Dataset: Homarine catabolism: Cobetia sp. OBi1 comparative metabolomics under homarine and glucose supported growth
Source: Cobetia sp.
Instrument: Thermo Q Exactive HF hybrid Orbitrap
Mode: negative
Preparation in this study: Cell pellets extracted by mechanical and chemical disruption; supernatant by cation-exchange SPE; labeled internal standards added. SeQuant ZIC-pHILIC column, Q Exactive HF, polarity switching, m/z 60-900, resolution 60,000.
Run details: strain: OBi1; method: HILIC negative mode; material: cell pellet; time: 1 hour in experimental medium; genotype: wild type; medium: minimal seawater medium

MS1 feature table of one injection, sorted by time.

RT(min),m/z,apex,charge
13.25,158.943,3.3e4,-
13.27,99.044,3.6e4,-
13.27,76.990,3.6e4,-
13.27,198.954,3.5e4,-
13.27,90.922,3.0e4,-
13.27,119.060,3.0e4,-
13.27,164.046,3.0e4,-
13.29,174.946,7.7e4,-
13.29,120.993,4.6e4,-
13.29,389.018,4.1e4,-
13.29,227.103,4.1e4,-
13.29,169.098,3.6e4,-
13.29,93.019,3.2e4,-
13.29,298.914,3.1e4,-
13.31,144.975,1.0e5,-
13.31,311.169,4.6e4,-
13.31,143.070,3.4e4,-
13.31,189.957,2.9e4,-
13.33,362.051,1.6e5,-
13.33,178.903,4.2e4,-
13.33,470.563,4.0e4,-
13.33,143.034,3.5e4,-
13.33,239.140,3.0e4,-
13.34,200.997,6.3e4,-
13.34,183.014,4.7e4,-
13.36,202.982,4.6e4,-
13.36,160.961,3.7e4,-
13.38,99.988,9.1e4,-
13.38,212.134,3.8e4,-
13.38,241.058,3.4e4,-
13.40,374.952,7.0e4,-
13.40,117.091,3.1e4,-
13.42,153.980,5.1e4,-
13.42,61.027,4.6e4,-
13.42,193.973,2.7e4,-
13.43,173.986,9.4e4,-
13.43,79.956,4.2e4,-
13.43,313.373,2.8e4,-
13.45,137.040,2.5e5,-
13.45,78.958,1.3e5,-
13.45,91.039,3.0e4,-
13.45,337.000,2.8e4,-
13.47,149.008,1.5e5,-
13.47,61.017,9.9e4,-
13.47,170.987,4.7e4,-
13.47,265.968,3.6e4,-
13.47,165.077,3.5e4,-
13.47,298.074,3.1e4,-
13.47,94.994,3.0e4,-
13.49,61.001,1.7e5,-
13.49,115.045,3.1e4,-
13.49,123.008,2.7e4,-
13.50,76.003,9.3e4,-
13.50,61.009,3.4e4,-
13.50,112.039,3.1e4,-
13.50,146.054,2.7e4,-
13.52,297.071,2.3e5,-
13.52,402.995,1.6e5,-
13.52,122.035,1.2e5,-
13.52,319.052,7.9e4,-
13.52,116.024,4.4e4,-
13.52,127.050,4.3e4,-
13.52,111.008,3.4e4,-
13.54,136.051,2.0e5,-
13.54,74.993,1.3e5,-
13.54,195.905,6.1e4,-
13.54,317.099,5.0e4,-
13.54,166.061,4.0e4,-
13.54,184.062,3.8e4,-
13.54,137.541,3.7e4,-
13.54,185.083,3.5e4,-
13.54,135.067,2.9e4,-
13.54,191.093,2.8e4,-
13.54,323.029,2.8e4,-
13.57,133.040,3.3e4,-
13.57,89.013,3.1e4,-
13.59,216.089,3.8e4,-
13.59,210.078,2.9e4,-
13.59,225.089,2.8e4,-
13.61,299.089,8.3e4,-
13.61,172.007,3.3e4,-
13.62,211.070,1.5e5,-
13.62,90.970,1.3e5,-
13.62,111.019,9.5e4,-
13.62,251.062,3.5e4,-
13.62,94.037,2.8e4,-
13.64,272.883,8.2e4,-
13.64,261.073,4.0e4,-
13.64,158.943,2.8e4,-
13.64,311.169,2.7e4,-
13.66,118.941,1.8e5,-
13.66,172.062,4.7e4,-
13.66,138.030,3.9e4,-
13.66,153.030,2.9e4,-
13.68,288.084,8.8e4,-
13.70,74.993,1.3e5,-
13.72,61.001,1.5e5,-
13.72,208.934,1.1e5,-
13.72,141.066,7.6e4,-
13.72,115.003,6.3e4,-
